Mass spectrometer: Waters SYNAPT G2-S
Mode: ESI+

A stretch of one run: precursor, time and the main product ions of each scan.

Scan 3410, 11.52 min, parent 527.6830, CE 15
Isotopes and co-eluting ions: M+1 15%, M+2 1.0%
<peaks>
131.0866/7
132.0496/7
136.0638/64
137.0633/13
184.0983/7
261.1294/100
262.1316/14
274.1830/11
287.2404/10
428.0397/17
</peaks>

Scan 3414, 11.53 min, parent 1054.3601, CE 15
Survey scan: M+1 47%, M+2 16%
<peaks>
136.0637/8
261.1281/4
410.0292/3
428.0397/21
445.2921/10
446.2963/5
547.3606/100
548.3637/40
549.3629/8
1054.3613/55
</peaks>

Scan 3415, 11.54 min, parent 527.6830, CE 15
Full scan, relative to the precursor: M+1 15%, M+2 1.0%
<peaks>
136.0638/51
143.0861/7
147.1183/6
159.0633/6
184.0990/8
261.1288/100
262.1335/10
287.2411/6
289.2548/6
428.0450/6
</peaks>

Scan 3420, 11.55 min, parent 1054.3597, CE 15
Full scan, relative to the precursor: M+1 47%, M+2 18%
<peaks>
136.0643/10
261.1281/5
330.0620/3
428.0404/20
445.2936/11
446.2984/3
547.3609/100
548.3649/35
549.3635/10
1054.3589/49
</peaks>

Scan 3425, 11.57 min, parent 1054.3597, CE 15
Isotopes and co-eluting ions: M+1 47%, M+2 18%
<peaks>
136.0628/4
261.1291/5
428.0392/24
429.0385/3
445.2922/9
446.2953/3
547.3607/100
548.3631/35
549.3630/9
1054.3590/63
</peaks>

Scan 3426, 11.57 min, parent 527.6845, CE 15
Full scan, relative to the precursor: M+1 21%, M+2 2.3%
<peaks>
91.0560/6
129.0723/8
132.0474/5
136.0634/100
137.0667/5
159.0612/11
261.1285/76
262.1316/14
428.0413/14
508.0049/14
</peaks>

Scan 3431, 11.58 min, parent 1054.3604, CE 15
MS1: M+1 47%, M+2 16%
<peaks>
136.0636/10
261.1287/5
428.0399/25
429.0437/3
445.2908/9
446.2933/4
547.3604/100
548.3652/39
549.3639/11
1054.3596/57
</peaks>

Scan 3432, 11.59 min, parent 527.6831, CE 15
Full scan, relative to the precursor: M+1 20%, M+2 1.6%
<peaks>
105.0735/6
133.1035/6
136.0636/52
142.0906/8
184.1004/6
203.1823/9
243.1213/8
261.1305/100
428.0387/14
445.3008/8
</peaks>

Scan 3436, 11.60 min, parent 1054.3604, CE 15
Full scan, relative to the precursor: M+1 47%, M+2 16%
<peaks>
136.0639/9
261.1285/3
410.0280/3
428.0402/21
445.2929/11
446.2945/2
547.3605/100
548.3630/34
549.3602/10
1054.3591/57
</peaks>

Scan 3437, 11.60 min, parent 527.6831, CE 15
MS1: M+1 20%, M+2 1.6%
<peaks>
91.0543/10
131.0887/11
136.0624/49
184.0964/10
243.1200/14
261.1287/100
410.0280/12
428.0410/22
445.2899/11
508.0080/13
</peaks>

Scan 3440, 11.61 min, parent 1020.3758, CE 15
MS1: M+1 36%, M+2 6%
<peaks>
136.0643/16
159.0601/2
261.1307/7
411.3088/10
428.0403/20
429.0430/4
513.3757/100
514.3803/34
515.3776/7
1020.3779/62
</peaks>

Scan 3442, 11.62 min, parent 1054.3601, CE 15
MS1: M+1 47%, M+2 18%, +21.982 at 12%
<peaks>
136.0634/9
261.1319/6
428.0395/21
429.0432/4
445.2922/9
446.2943/3
547.3608/100
548.3651/35
549.3610/10
1054.3613/50
</peaks>

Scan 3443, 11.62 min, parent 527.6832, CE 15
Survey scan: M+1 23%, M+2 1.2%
<peaks>
109.1037/10
136.0633/62
147.1182/10
159.0609/13
184.0988/17
243.1172/10
261.1309/100
262.1329/13
428.0414/13
445.2891/17
</peaks>

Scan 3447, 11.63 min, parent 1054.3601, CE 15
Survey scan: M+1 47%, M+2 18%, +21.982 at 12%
<peaks>
136.0636/7
261.1290/6
428.0399/23
429.0436/4
445.2899/10
547.3621/100
548.3654/33
549.3646/7
645.3416/3
1054.3617/58
</peaks>

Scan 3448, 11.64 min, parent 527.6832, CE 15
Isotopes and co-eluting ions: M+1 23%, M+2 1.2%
<peaks>
99.0562/9
119.0871/12
132.0488/8
136.0631/87
142.0885/8
261.1293/100
262.1319/10
330.0611/11
410.0297/8
428.0374/16
</peaks>

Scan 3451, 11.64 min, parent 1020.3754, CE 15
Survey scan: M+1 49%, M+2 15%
<peaks>
136.0627/6
261.1309/4
410.0334/3
411.3095/7
412.3053/3
428.0402/22
513.3761/100
514.3784/31
515.3790/10
1020.3787/50
</peaks>

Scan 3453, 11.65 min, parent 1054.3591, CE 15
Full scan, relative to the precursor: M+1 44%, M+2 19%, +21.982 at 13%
<peaks>
136.0628/7
261.1287/3
428.0416/21
429.0437/2
445.2915/8
446.2933/3
547.3605/100
548.3647/35
549.3632/8
1054.3615/59
</peaks>

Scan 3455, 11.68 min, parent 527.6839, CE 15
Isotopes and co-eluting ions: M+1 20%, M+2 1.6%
<peaks>
91.0551/14
105.0715/12
117.0709/11
132.0488/12
136.0633/57
210.2428/10
261.1285/100
262.1304/16
428.0390/12
508.0126/9
</peaks>

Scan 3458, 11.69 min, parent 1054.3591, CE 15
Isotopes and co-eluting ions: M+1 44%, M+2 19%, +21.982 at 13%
<peaks>
136.0632/8
261.1285/7
410.0318/4
428.0400/26
445.2933/12
547.3610/100
548.3627/37
549.3589/5
549.3720/5
1054.3597/61
</peaks>

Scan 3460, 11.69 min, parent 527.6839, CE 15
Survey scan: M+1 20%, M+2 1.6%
<peaks>
105.0717/11
119.0869/15
136.0642/71
142.0862/13
184.1006/13
261.1287/100
262.1343/12
274.1812/10
428.0397/19
508.0104/15
</peaks>

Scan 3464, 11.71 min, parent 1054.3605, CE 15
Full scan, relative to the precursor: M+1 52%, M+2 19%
<peaks>
136.0622/10
261.1286/5
428.0403/23
445.2918/12
446.2938/4
547.3604/100
548.3647/36
549.3522/4
549.3674/6
1054.3589/55
</peaks>

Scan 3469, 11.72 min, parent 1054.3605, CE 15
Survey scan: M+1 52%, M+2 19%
<peaks>
136.0634/9
261.1278/5
410.0295/2
428.0402/25
429.0435/4
445.2918/15
547.3610/100
548.3643/40
549.3599/10
1054.3599/59
</peaks>

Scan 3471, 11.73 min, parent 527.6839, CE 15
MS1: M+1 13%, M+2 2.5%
<peaks>
114.0401/7
131.0889/6
132.0493/18
136.0627/64
137.0616/9
261.1285/100
262.1353/11
269.2292/9
410.0302/10
428.0363/13
</peaks>

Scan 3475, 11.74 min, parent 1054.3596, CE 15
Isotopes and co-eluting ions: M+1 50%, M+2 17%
<peaks>
136.0634/9
261.1299/5
410.0263/4
428.0401/26
445.2917/10
446.2936/4
547.3603/100
548.3642/33
549.3624/13
1054.3605/63
</peaks>

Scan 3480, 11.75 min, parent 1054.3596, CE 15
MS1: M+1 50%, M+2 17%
<peaks>
136.0645/12
261.1286/5
410.0287/5
428.0402/22
445.2929/13
446.2968/4
547.3611/100
548.3640/37
549.3621/11
1054.3602/54
</peaks>

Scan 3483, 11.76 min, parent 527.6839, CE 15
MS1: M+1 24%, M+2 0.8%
<peaks>
72.0453/7
119.0382/9
130.0891/7
136.0632/56
159.0608/9
261.1291/100
262.1328/23
312.0494/13
330.0643/10
428.0387/40
</peaks>

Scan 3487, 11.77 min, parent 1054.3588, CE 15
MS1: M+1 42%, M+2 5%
<peaks>
136.0632/7
261.1278/6
428.0398/21
429.0385/2
445.2936/11
446.2959/3
547.3609/100
548.3649/33
549.3621/10
1054.3599/55
</peaks>

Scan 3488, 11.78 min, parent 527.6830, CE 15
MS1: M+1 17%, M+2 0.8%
<peaks>
91.0537/9
98.0615/6
136.0643/70
243.1171/7
261.1288/100
274.1848/7
287.2430/7
405.3195/8
410.0302/8
428.0403/11
</peaks>

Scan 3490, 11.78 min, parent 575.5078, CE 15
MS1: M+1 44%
<peaks>
93.0718/9
95.0880/5
96.0545/5
109.1053/10
111.0855/8
263.2383/9
406.1473/5
532.4214/5
575.5029/100
575.5161/82
</peaks>

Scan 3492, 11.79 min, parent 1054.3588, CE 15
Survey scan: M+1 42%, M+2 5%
<peaks>
136.0640/11
261.1286/7
428.0409/19
429.0436/3
445.2918/8
446.2946/3
547.3615/100
548.3635/36
549.3656/7
1054.3600/51
</peaks>

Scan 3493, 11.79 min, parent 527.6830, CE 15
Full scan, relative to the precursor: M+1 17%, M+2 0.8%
<peaks>
131.0875/9
136.0632/91
142.0877/15
184.1003/11
243.1187/11
261.1286/100
262.1328/25
287.2386/9
428.0299/8
428.0374/15
</peaks>

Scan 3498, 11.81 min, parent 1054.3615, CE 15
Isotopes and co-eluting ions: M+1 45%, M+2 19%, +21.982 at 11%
<peaks>
136.0631/12
261.1277/5
428.0405/24
429.0417/3
445.2930/11
547.3610/100
548.3649/30
549.3546/4
549.3681/6
1054.3615/59
</peaks>

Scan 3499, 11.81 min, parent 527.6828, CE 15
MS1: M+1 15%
<peaks>
99.0560/7
136.0636/96
145.1016/9
171.1209/6
261.1292/100
262.1352/11
274.1876/8
428.0387/13
445.2899/13
459.0186/6
</peaks>

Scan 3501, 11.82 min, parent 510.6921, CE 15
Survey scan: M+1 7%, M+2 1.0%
<peaks>
114.0416/11
136.0636/75
184.0971/13
241.0698/10
243.1188/19
261.1295/100
262.1332/14
428.0360/16
428.0458/11
508.0061/10
</peaks>

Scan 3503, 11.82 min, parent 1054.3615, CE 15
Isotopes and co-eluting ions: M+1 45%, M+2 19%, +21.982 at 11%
<peaks>
136.0627/9
261.1292/5
428.0402/23
445.2921/14
547.3607/100
548.3628/27
549.3565/5
549.3721/7
1054.3458/14
1054.3622/47
</peaks>

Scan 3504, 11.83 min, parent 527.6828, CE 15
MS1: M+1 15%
<peaks>
105.0728/9
131.0894/10
132.0489/12
136.0631/73
137.0651/11
159.0629/9
184.0993/10
185.1317/8
261.1288/100
428.0439/13
</peaks>

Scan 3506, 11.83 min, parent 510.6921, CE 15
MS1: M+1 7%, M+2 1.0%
<peaks>
133.0900/7
136.0637/45
142.0883/6
159.0612/7
243.1172/6
261.1315/100
262.1364/10
263.1223/6
295.7036/11
428.0405/11
</peaks>

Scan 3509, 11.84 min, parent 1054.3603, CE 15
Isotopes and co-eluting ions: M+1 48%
<peaks>
136.0635/10
261.1299/7
428.0399/27
445.2881/6
446.2957/5
547.3615/100
548.3633/40
549.3549/3
549.3669/5
1054.3594/56
</peaks>

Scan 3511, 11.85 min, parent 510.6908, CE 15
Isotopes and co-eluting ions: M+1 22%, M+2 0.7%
<peaks>
124.0773/7
136.0634/63
155.0916/8
159.0583/8
261.1292/100
262.1361/8
428.0440/12
469.9242/7
476.3429/9
506.7233/10
</peaks>

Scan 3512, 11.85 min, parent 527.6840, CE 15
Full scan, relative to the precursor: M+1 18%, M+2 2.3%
<peaks>
102.0759/10
115.0550/11
129.0690/13
136.0630/88
142.0892/13
261.1281/100
262.1310/21
263.1255/16
428.0435/31
429.0443/13
</peaks>

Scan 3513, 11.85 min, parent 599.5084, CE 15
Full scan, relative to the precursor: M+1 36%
<peaks>
95.0867/10
119.0873/5
133.1034/10
157.1041/4
161.1327/4
167.1073/4
203.1802/10
313.2766/53
314.2794/13
599.5077/100
</peaks>

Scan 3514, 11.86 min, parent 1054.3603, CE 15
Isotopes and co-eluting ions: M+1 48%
<peaks>
136.0636/12
261.1281/4
428.0405/24
429.0421/4
445.2919/7
547.3616/100
548.3635/35
549.3511/3
549.3654/7
1054.3600/44
</peaks>

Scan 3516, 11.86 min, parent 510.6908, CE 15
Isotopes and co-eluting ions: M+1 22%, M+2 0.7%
<peaks>
83.0871/9
132.0499/21
136.0634/71
136.0674/24
261.1286/100
262.1299/11
262.1362/14
263.1231/12
411.0247/12
428.0405/27
</peaks>

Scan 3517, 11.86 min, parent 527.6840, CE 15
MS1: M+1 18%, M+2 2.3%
<peaks>
83.0871/9
105.0710/8
114.0365/11
134.1070/9
136.0630/74
137.0629/17
142.0896/11
261.1296/100
262.1336/18
428.0421/8
</peaks>

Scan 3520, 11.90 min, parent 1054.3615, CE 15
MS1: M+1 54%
<peaks>
136.0636/7
261.1290/4
410.0314/4
428.0413/21
445.2915/12
446.2936/3
547.3597/100
548.3638/43
549.3595/5
1054.3597/54
</peaks>

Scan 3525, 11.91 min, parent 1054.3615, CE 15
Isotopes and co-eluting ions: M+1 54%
<peaks>
136.0641/9
261.1297/5
410.0320/4
428.0404/20
445.2917/7
446.2940/4
547.3608/100
548.3643/34
549.3710/7
1054.3606/61
</peaks>

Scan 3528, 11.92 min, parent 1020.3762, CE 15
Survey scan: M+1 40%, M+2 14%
<peaks>
136.0636/6
261.1265/3
411.3087/8
412.3162/3
428.0406/22
429.0450/3
513.3755/100
514.3776/39
515.3808/4
1020.3785/52
</peaks>

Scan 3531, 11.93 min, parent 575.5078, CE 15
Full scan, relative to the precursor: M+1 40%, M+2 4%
<peaks>
67.0569/5
79.0565/4
95.0871/13
95.9471/4
97.1003/4
135.1161/3
291.1873/3
473.5177/3
561.2324/4
575.5096/100
</peaks>

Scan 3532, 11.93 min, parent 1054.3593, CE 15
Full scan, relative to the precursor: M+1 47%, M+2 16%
<peaks>
136.0633/10
261.1302/3
330.0656/3
410.0294/3
428.0393/21
445.2919/10
547.3607/100
548.3629/29
549.3634/8
1054.3613/50
</peaks>

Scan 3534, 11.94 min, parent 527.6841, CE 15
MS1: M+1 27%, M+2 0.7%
<peaks>
85.0668/14
88.0237/16
121.1055/14
136.0636/54
136.0678/14
261.1291/100
262.1331/33
410.0295/14
410.0370/15
508.0036/23
</peaks>

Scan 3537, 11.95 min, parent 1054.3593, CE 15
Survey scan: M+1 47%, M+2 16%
<peaks>
136.0636/14
261.1312/4
330.0620/5
428.0410/27
429.0439/3
445.2934/12
547.3600/100
548.3646/37
549.3620/6
1054.3629/52
</peaks>

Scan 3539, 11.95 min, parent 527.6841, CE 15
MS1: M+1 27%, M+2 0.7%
<peaks>
91.0558/17
105.0723/10
117.0703/19
136.0620/57
183.1151/12
209.0162/11
261.1302/100
262.1308/11
428.0348/13
429.0421/15
</peaks>

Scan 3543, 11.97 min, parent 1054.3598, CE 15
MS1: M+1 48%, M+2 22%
<peaks>
136.0632/10
261.1293/5
330.0648/3
428.0405/25
445.2925/15
547.3611/100
548.3639/34
549.3665/11
645.3395/4
1054.3612/52
</peaks>

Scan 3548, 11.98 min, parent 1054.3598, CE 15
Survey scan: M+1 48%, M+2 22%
<peaks>
136.0636/8
261.1282/8
330.0613/4
410.0267/4
428.0403/21
445.2917/11
547.3615/100
548.3660/43
549.3636/13
1054.3593/57
</peaks>

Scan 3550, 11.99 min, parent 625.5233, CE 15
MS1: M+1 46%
<peaks>
91.0565/11
95.0846/9
109.1031/6
133.1028/6
286.2278/7
331.7355/7
339.2946/69
340.2959/18
341.3091/29
625.5246/100
</peaks>

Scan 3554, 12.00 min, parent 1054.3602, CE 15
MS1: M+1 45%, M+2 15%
<peaks>
136.0645/7
261.1286/7
428.0416/20
445.2915/14
446.2988/4
547.3610/100
548.3658/51
549.3614/16
645.3403/3
1054.3610/68
</peaks>

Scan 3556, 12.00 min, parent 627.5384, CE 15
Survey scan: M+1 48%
<peaks>
105.0728/8
117.0719/8
146.1080/8
157.1009/8
203.1786/12
339.2903/9
341.3084/71
342.3043/7
343.2657/8
627.5391/100
</peaks>

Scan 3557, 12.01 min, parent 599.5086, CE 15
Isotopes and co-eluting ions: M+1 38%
<peaks>
67.0549/4
81.0718/4
117.0706/4
119.0861/6
133.1035/7
203.1794/4
313.2772/44
314.2797/6
315.2836/4
599.5096/100
</peaks>

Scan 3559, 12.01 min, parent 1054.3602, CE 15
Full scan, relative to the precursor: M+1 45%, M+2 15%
<peaks>
136.0635/9
261.1285/4
428.0404/20
429.0467/4
445.2940/15
446.3011/4
547.3603/100
548.3643/22
549.3675/4
1054.3627/43
</peaks>

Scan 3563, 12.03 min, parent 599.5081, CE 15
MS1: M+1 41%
<peaks>
91.0547/13
105.0711/11
107.0875/6
119.0881/6
123.1199/7
133.1021/6
157.1017/6
313.2772/45
314.2797/6
599.5078/100
</peaks>

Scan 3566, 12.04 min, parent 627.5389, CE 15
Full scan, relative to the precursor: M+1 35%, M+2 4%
<peaks>
77.0399/13
91.0556/7
105.0727/8
171.1183/13
175.1519/15
339.2936/11
341.3111/41
342.3107/13
510.4335/8
627.5453/100
</peaks>

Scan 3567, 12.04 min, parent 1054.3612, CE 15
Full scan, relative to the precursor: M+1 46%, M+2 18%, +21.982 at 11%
<peaks>
136.0641/10
261.1294/10
330.0576/4
428.0391/25
429.0431/3
445.2950/11
547.3617/100
548.3638/39
549.3606/11
1054.3625/54
</peaks>

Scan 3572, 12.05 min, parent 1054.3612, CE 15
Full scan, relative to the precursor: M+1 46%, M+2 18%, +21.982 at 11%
<peaks>
136.0628/8
261.1313/5
341.0929/4
428.0412/27
445.2919/18
446.2969/8
547.3612/100
548.3627/31
549.3615/9
1054.3623/60
</peaks>

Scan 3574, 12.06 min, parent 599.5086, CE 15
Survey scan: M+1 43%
<peaks>
81.0719/4
91.0551/6
95.0871/8
119.0870/8
133.1006/5
203.1803/5
313.2766/75
314.2793/7
582.7706/4
599.5066/100
</peaks>

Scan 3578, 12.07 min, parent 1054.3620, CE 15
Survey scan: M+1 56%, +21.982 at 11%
<peaks>
136.0637/13
261.1305/4
428.0416/31
445.2881/7
445.2975/9
527.3919/6
547.3602/100
548.3655/31
549.3640/13
1054.3628/65
</peaks>

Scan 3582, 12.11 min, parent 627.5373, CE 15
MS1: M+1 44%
<peaks>
105.0699/13
192.0436/24
203.1819/9
264.0647/22
323.0843/20
341.0950/39
341.1024/11
341.3076/48
342.3065/12
627.5374/100
</peaks>

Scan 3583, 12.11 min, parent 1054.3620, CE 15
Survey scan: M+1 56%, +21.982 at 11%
<peaks>
136.0633/12
330.0627/7
410.0277/4
428.0405/28
445.2908/13
446.2946/6
547.3600/100
548.3618/38
549.3621/10
1054.3601/71
</peaks>

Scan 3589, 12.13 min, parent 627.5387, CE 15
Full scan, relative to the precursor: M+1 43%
<peaks>
95.0849/11
192.0433/30
264.0665/56
323.0854/15
339.2853/8
341.0964/41
341.3062/31
342.1006/9
342.3081/10
627.5373/100
</peaks>

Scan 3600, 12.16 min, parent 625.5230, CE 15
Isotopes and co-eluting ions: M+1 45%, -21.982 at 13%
<peaks>
175.1507/8
192.0429/10
203.1803/8
264.0624/9
264.0687/12
339.2919/27
341.0958/37
341.3080/21
342.0982/10
625.5250/100
</peaks>

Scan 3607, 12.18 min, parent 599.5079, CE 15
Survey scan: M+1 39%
<peaks>
105.0711/4
117.0723/5
119.0862/4
131.0887/8
161.1352/4
175.1474/4
313.2760/48
314.2801/9
367.2884/6
599.5075/100
</peaks>

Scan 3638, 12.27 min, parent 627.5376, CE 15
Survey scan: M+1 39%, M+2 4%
<peaks>
77.0404/13
105.0714/17
109.1026/13
131.0865/12
192.0453/33
203.1809/15
264.0625/22
341.0955/35
341.3075/68
627.5423/100
</peaks>

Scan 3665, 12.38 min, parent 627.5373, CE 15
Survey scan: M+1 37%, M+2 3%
<peaks>
91.0552/6
107.0863/7
192.0432/15
264.0667/14
339.2961/10
341.0954/18
341.1026/7
341.3074/55
342.3132/6
627.5405/100
</peaks>

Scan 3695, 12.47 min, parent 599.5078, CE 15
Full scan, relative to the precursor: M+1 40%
<peaks>
81.0712/6
91.0550/4
95.0878/5
105.0713/7
119.0866/10
133.1034/4
203.1777/4
313.2760/63
314.2797/10
599.5084/100
</peaks>

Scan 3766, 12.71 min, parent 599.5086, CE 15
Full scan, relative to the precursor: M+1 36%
<peaks>
81.0706/4
91.0559/6
105.0715/4
119.0863/4
131.0868/3
203.1813/4
269.2281/5
313.2758/53
314.2787/11
599.5091/100
</peaks>

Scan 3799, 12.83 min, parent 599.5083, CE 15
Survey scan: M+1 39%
<peaks>
91.0556/5
105.0719/5
119.0866/6
131.0866/3
133.1026/5
203.1807/4
313.2761/61
314.2798/13
367.2888/4
599.5084/100
</peaks>

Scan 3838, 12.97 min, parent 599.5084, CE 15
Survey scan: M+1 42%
<peaks>
91.0553/6
95.0867/6
105.0708/7
119.0869/7
133.1024/4
203.1813/5
269.2291/5
313.2767/51
314.2798/13
599.5079/100
</peaks>

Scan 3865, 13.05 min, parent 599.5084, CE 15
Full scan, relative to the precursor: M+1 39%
<peaks>
91.0555/7
93.0716/3
105.0718/3
119.0869/4
131.0872/3
133.1032/3
203.1816/5
313.2766/48
314.2795/7
599.5085/100
</peaks>

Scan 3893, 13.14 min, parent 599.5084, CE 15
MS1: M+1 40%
<peaks>
91.0556/6
95.0873/4
119.0878/5
133.1022/3
147.1178/3
203.1823/3
313.2764/54
314.2792/9
367.2874/3
599.5090/100
</peaks>

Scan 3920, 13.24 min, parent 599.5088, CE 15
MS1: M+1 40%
<peaks>
91.0553/3
95.0861/3
105.0711/5
119.0871/5
133.1017/3
203.1820/4
313.2771/50
314.2810/10
367.2877/3
599.5092/100
</peaks>

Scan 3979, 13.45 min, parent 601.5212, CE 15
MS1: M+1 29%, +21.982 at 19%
<peaks>
81.0728/8
91.0547/7
95.0873/9
109.1036/5
133.1019/6
264.2708/4
313.2720/5
313.2786/14
314.2787/13
601.5224/100
</peaks>

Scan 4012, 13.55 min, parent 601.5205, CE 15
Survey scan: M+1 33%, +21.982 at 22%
<peaks>
95.0883/5
121.1029/4
133.1027/4
147.1184/4
264.2716/5
311.2964/3
313.2710/11
313.2767/6
314.2798/12
601.5217/100
</peaks>

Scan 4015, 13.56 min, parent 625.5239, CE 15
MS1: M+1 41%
<peaks>
91.0558/8
95.0871/9
105.0724/9
119.0875/6
131.0873/7
203.1825/7
339.2926/30
340.2965/8
341.3085/43
625.5245/100
</peaks>

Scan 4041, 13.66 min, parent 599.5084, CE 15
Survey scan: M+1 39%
<peaks>
81.0721/4
91.0546/6
105.0716/6
119.0873/5
131.0867/4
133.1033/5
203.1807/7
313.2769/54
314.2802/14
599.5079/100
</peaks>

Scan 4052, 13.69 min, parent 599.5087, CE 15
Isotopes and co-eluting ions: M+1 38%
<peaks>
91.0561/3
95.0861/4
105.0719/5
119.0870/7
131.0888/3
135.1182/3
203.1805/5
313.2770/57
314.2802/10
599.5098/100
</peaks>

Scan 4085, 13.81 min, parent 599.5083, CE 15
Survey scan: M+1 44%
<peaks>
91.0552/8
105.0714/6
107.0882/4
121.1030/4
131.0878/4
135.1184/4
203.1810/6
313.2768/57
314.2802/11
599.5068/100
</peaks>

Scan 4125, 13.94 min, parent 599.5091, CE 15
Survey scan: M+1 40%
<peaks>
91.0554/9
93.0719/4
105.0716/5
107.0880/6
109.1034/6
119.0873/5
133.1020/5
313.2778/46
314.2797/10
599.5091/100
</peaks>

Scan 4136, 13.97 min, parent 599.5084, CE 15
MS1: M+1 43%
<peaks>
91.0556/4
95.0867/5
105.0707/6
119.0866/5
133.1020/5
161.1341/4
311.2613/3
313.2775/49
314.2782/13
599.5084/100
</peaks>

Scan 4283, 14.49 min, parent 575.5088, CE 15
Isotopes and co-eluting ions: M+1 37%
<peaks>
95.0865/3
107.0877/2
109.1037/4
119.0858/2
137.1321/2
238.0605/2
239.2351/2
263.2402/8
395.2832/3
575.5075/100
</peaks>

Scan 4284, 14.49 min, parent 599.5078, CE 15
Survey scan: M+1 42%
<peaks>
91.0563/5
95.0855/10
109.1027/8
119.0873/11
121.1030/8
129.0722/7
147.1167/5
313.2765/59
314.2759/11
599.5079/100
</peaks>

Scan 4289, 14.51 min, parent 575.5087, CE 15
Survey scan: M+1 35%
<peaks>
79.0564/3
81.0715/4
94.0743/3
258.1846/3
263.2354/3
387.1230/4
439.1201/3
444.6760/4
548.4204/3
575.5073/100
</peaks>

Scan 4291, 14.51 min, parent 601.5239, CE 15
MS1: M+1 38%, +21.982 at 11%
<peaks>
105.0745/4
133.1021/6
135.1202/7
203.1846/3
311.8638/3
314.2759/7
314.2885/4
341.0946/5
505.0012/3
601.5233/100
</peaks>

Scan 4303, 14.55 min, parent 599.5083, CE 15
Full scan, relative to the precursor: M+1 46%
<peaks>
81.0719/9
95.0864/7
119.0866/8
133.1045/9
147.1184/8
163.1500/8
313.2770/100
314.2832/21
529.7703/11
599.5086/87
</peaks>

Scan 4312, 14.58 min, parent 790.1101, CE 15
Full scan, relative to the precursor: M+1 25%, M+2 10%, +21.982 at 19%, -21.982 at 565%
<peaks>
261.1293/100
283.1109/13
312.0513/13
330.0637/24
334.0330/25
363.0808/18
381.0888/29
432.0062/9
450.0236/21
790.1132/72
</peaks>

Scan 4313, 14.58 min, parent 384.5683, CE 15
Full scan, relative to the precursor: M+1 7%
<peaks>
119.0392/6
121.8503/3
124.0775/5
136.0638/100
137.0650/6
142.0903/4
159.0603/9
178.9531/3
261.1289/6
312.0495/4
</peaks>

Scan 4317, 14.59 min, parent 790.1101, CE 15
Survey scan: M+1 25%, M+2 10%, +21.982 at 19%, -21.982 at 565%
<peaks>
261.1296/100
262.1329/20
283.1115/25
312.0522/12
330.0625/54
334.0365/16
381.0896/24
432.0114/15
450.0213/21
790.1131/70
</peaks>

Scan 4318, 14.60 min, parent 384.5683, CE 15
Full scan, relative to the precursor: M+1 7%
<peaks>
72.0462/8
81.0700/6
98.0260/6
132.0516/10
136.0632/100
137.0691/14
167.0732/6
244.0998/7
261.1249/10
272.8337/12
</peaks>

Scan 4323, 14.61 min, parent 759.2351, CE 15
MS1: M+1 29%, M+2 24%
<peaks>
126.0558/40
138.0563/100
139.0594/19
144.0671/36
186.0783/20
204.0905/34
205.2152/22
380.1219/62
381.1264/19
759.2374/51
</peaks>

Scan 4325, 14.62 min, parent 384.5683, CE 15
<peaks>
109.0498/6
119.0372/16
132.0480/8
136.0629/100
136.1647/6
172.1351/5
176.9995/6
302.2374/7
325.9706/5
365.1634/6
</peaks>

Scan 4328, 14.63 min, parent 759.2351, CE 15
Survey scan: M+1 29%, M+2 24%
<peaks>
84.0462/16
126.0565/50
138.0568/98
144.0682/19
168.0669/22
186.0778/32
204.0892/51
380.1228/100
381.1256/11
759.2379/20
</peaks>

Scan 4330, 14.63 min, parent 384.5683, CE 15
<peaks>
98.9829/9
119.0357/6
124.0770/7
136.0630/100
159.0629/6
209.1163/10
261.1297/9
282.2414/15
358.2420/7
371.1222/6
</peaks>

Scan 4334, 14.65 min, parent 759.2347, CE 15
<peaks>
84.0449/16
126.0553/25
138.0570/100
144.0670/33
168.0662/12
186.0767/35
204.0883/59
380.1227/64
381.1253/12
759.2310/17
</peaks>

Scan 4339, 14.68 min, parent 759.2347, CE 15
<peaks>
96.0441/38
126.0533/18
138.0565/100
144.0672/24
168.0662/27
186.0786/73
204.0893/24
380.1210/51
588.6730/23
759.2411/40
</peaks>

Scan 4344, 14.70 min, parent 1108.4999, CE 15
<peaks>
695.5718/100
845.0991/63
995.2047/84
1000.3846/53
1008.2564/63
1032.7996/58
1048.3407/54
1098.6495/58
1104.5358/58
1105.6500/75
</peaks>

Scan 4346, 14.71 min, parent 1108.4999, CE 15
<peaks>
684.3991/58
847.3452/63
966.1127/69
1055.7946/100
1064.3877/53
1068.2056/48
1093.4647/53
1094.5541/58
1101.9678/50
1103.0563/96
</peaks>

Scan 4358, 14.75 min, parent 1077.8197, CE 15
<peaks>
161.9650/63
939.8871/78
959.1138/70
962.7462/88
969.0103/64
1010.9552/67
1041.2495/100
1053.9542/71
1061.5728/73
1062.9242/66
</peaks>

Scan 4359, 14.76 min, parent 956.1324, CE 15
<peaks>
641.3475/46
651.1008/47
803.1046/60
822.1685/46
863.0356/100
867.7581/50
878.9164/64
923.6817/49
950.5040/63
954.1582/71
</peaks>

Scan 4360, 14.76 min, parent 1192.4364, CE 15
<peaks>
753.6772/84
880.4722/60
883.3084/64
1108.3879/59
1127.0856/100
1155.4668/56
1180.2407/59
1188.8511/95
1190.6975/64
1190.8103/57
</peaks>

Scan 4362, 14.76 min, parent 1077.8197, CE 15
<peaks>
402.0261/25
845.7933/32
917.2153/26
1020.7835/100
1045.7053/52
1064.0001/33
1066.9326/30
1069.9722/26
1075.0720/98
1077.8207/36
</peaks>

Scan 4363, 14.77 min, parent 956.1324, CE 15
<peaks>
725.3339/65
816.2228/53
824.3981/58
843.8412/63
871.7791/100
904.8707/61
912.6977/54
933.0370/73
938.2844/88
948.9182/71
</peaks>

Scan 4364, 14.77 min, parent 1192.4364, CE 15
<peaks>
703.7230/40
983.6331/38
1058.7614/74
1152.5432/43
1153.8164/100
1160.0825/75
1168.5946/37
1174.2401/46
1175.1855/100
1183.3167/50
</peaks>

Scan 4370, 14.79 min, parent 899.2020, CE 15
<peaks>
52.9015/85
57.9719/59
65.0118/64
74.0477/100
151.1923/60
157.0869/79
185.8588/58
280.1829/78
838.5725/75
854.3131/58
</peaks>

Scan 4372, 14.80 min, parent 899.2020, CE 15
<peaks>
626.8895/73
751.3019/96
815.7177/75
850.2870/100
854.6689/89
861.3540/86
866.8542/79
872.9221/85
894.3461/79
894.6194/89
</peaks>

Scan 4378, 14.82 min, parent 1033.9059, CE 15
<peaks>
527.3929/50
969.6757/54
976.4029/45
977.1138/57
994.2032/50
1002.7506/100
1008.7111/49
1010.1440/80
1022.4186/54
1029.3671/45
</peaks>

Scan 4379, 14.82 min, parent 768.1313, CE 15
<peaks>
136.0643/30
261.1297/100
262.1334/10
330.0650/8
428.0345/11
428.0431/26
464.0101/8
590.9136/7
681.2910/7
768.1262/12
</peaks>

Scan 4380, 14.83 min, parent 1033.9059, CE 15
<peaks>
527.3923/35
528.4002/40
617.7869/36
978.7245/35
999.9385/39
1017.1106/35
1022.3483/100
1024.5165/44
1030.8383/68
1032.3014/32
</peaks>

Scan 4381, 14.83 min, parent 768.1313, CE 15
<peaks>
249.1900/6
261.1298/100
262.1334/12
410.0318/6
428.0329/12
581.0435/9
642.6135/6
674.4990/8
768.1246/13
768.1423/13
</peaks>

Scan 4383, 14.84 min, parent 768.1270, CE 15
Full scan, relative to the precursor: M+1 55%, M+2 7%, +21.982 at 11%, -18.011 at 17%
<peaks>
53.0282/46
87.0315/17
100.9546/18
133.8350/16
158.9565/17
261.1287/100
261.7512/21
559.3842/18
659.3146/17
752.7347/22
</peaks>

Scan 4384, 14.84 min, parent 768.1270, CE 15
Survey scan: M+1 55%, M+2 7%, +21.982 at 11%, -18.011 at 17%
<peaks>
136.0626/9
184.0988/10
240.8387/22
261.1302/100
288.9568/9
428.0406/17
534.2935/8
743.7463/8
754.1598/8
768.1296/9
</peaks>
